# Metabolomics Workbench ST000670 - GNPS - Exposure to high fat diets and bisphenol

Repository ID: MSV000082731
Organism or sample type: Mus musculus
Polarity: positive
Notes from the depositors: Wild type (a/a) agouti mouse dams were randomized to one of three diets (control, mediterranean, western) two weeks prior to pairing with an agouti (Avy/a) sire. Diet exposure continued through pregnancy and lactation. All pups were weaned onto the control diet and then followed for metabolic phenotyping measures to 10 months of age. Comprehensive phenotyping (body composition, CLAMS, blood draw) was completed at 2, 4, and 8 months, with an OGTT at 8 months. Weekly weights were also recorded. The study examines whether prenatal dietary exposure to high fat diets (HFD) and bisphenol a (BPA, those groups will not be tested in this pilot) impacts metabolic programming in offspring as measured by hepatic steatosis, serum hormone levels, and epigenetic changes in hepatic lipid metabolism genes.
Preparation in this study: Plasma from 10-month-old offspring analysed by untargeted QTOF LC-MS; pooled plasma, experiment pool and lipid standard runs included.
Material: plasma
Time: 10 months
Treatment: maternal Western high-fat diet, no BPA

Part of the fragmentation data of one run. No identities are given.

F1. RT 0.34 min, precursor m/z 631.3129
m/z | 155.060 | 173.069 | 217.093 | 261.117 | 299.121 | 327.123 | 338.027 | 345.134 | 389.158 | 433.179 | 434.183 | 477.203 | 561.219 | 605.240
Relative intensity | 59 | 55 | 100 | 15 | 6 | 6 | 6 | 27 | 37 | 76 | 6 | 20 | 10 | 20

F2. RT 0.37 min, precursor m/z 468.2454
m/z | 112.896 | 114.892 | 136.939 | 138.937 | 173.085 | 176.007 | 221.941 | 272.824 | 287.984 | 288.010 | 294.871 | 302.942 | 303.946 | 312.843
Relative intensity | 70 | 100 | 88 | 70 | 44 | 49 | 34 | 34 | 28 | 42 | 32 | 36 | 29 | 55

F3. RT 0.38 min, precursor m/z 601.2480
m/z | 112.895 | 136.940 | 218.942 | 234.917 | 276.899 | 292.876 | 294.873 | 300.946 | 308.849 | 316.920 | 472.857 | 473.029 | 473.168 | 601.240
Relative intensity | 6 | 14 | 11 | 7 | 5 | 100 | 5 | 6 | 11 | 8 | 31 | 8 | 41 | 6

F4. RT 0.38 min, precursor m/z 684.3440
m/z | 112.896 | 136.939 | 218.943 | 234.917 | 292.876 | 294.873 | 308.850 | 316.920 | 332.893 | 390.854 | 472.858 | 488.831 | 504.807 | 586.807
Relative intensity | 11 | 23 | 12 | 24 | 82 | 18 | 52 | 23 | 24 | 17 | 12 | 75 | 9 | 100

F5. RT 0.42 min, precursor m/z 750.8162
m/z | 136.940 | 234.917 | 292.876 | 316.920 | 318.918 | 472.854 | 498.900 | 514.874 | 554.855 | 570.833 | 596.878 | 687.260 | 694.851 | 750.811
Relative intensity | 7 | 8 | 15 | 14 | 10 | 9 | 9 | 7 | 7 | 8 | 17 | 100 | 13 | 13

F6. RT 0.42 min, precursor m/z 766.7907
m/z | 292.876 | 308.851 | 316.919 | 332.898 | 472.858 | 488.828 | 554.858 | 570.835 | 586.810 | 596.882 | 687.264 | 750.806 | 751.271 | 766.787
Relative intensity | 69 | 19 | 31 | 18 | 39 | 23 | 29 | 38 | 18 | 20 | 100 | 21 | 53 | 30

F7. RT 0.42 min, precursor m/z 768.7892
m/z | 234.917 | 292.876 | 294.872 | 308.850 | 316.920 | 472.855 | 488.831 | 490.829 | 570.836 | 586.803 | 588.801 | 687.270 | 751.265 | 768.789
Relative intensity | 43 | 100 | 44 | 35 | 63 | 77 | 53 | 47 | 55 | 59 | 51 | 51 | 42 | 62

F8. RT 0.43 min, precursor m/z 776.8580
m/z | 234.917 | 292.877 | 308.852 | 316.921 | 318.921 | 490.827 | 496.900 | 498.901 | 572.829 | 580.899 | 594.880 | 596.882 | 670.813 | 776.854
Relative intensity | 37 | 50 | 31 | 61 | 47 | 30 | 34 | 57 | 32 | 41 | 43 | 43 | 57 | 100

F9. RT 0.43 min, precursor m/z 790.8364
m/z | 136.940 | 218.941 | 234.917 | 316.919 | 332.895 | 414.898 | 496.900 | 498.893 | 512.875 | 594.876 | 610.847 | 692.855 | 776.857 | 790.833
Relative intensity | 36 | 31 | 35 | 100 | 46 | 33 | 54 | 30 | 71 | 77 | 52 | 27 | 47 | 73

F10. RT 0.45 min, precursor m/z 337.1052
m/z | 96.922 | 136.940 | 138.938 | 178.868 | 220.938 | 234.918 | 236.917 | 318.927 | 319.095 | 332.895 | 333.129 | 333.161 | 333.170 | 337.106
Relative intensity | 5 | 51 | 17 | 6 | 6 | 100 | 8 | 5 | 23 | 30 | 7 | 6 | 6 | 86

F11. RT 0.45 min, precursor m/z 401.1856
m/z | 136.939 | 138.938 | 160.901 | 176.876 | 218.943 | 220.942 | 234.916 | 236.918 | 299.119 | 300.950 | 302.945 | 318.921 | 337.101 | 401.187
Relative intensity | 19 | 29 | 8 | 13 | 11 | 18 | 17 | 10 | 8 | 11 | 12 | 12 | 20 | 100

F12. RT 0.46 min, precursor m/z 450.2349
m/z | 136.940 | 155.070 | 173.080 | 217.108 | 234.917 | 332.899 | 370.998 | 389.187 | 401.187 | 430.221 | 431.170 | 431.224 | 433.206 | 450.235
Relative intensity | 3 | 26 | 5 | 6 | 5 | 7 | 3 | 4 | 20 | 9 | 4 | 14 | 100 | 40
